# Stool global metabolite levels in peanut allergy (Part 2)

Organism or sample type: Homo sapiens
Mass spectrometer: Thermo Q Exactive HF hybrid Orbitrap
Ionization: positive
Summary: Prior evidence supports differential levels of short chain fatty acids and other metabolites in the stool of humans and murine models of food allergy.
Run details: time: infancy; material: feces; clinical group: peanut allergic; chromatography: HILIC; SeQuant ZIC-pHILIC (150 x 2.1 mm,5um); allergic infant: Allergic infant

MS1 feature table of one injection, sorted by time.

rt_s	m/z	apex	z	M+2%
639	216.0875	1.4e5	-	-
639	265.0839	1.3e5	-	-
639	211.0196	1.3e5	-	-
639	342.1204	1.2e5	-	-
641	247.0928	5.1e5	1	-
641	234.0780	2.3e5	-	-
641	300.1272	2.2e5	-	-
641	228.0331	2.1e5	-	-
641	228.0984	2.1e5	-	-
641	174.0880	1.9e5	-	-
641	259.1301	1.7e5	-	-
641	342.1163	1.3e5	-	-
641	186.0767	1.2e5	-	-
641	105.0428	9.3e4	-	-
642	335.0960	4.1e5	1	-
642	190.0714	3.4e5	-	-
642	272.1252	2.4e5	-	-
642	146.9807	2.0e5	-	-
642	150.0766	2.0e5	-	-
642	228.0320	1.9e5	-	-
642	261.0594	1.4e5	-	-
643	133.0612	3.6e5	-	-
643	330.1409	2.4e5	-	-
643	150.0588	1.9e5	-	-
643	256.1038	1.9e5	-	-
643	274.1886	1.9e5	-	-
643	233.1143	1.4e5	-	-
643	169.0588	1.2e5	-	-
643	217.0715	1.1e5	-	-
643	86.0970	9.7e4	-	-
645	272.1227	2.7e5	-	-
645	233.1123	1.0e5	-	-
645	223.1002	8.7e4	-	-
646	335.0934	4.3e5	1	-
646	128.0712	3.1e5	-	-
646	256.1013	1.6e5	-	-
646	261.0568	1.6e5	-	-
646	173.0813	1.1e5	-	-
646	337.1122	9.4e4	-	-
646	185.1652	9.3e4	-	-
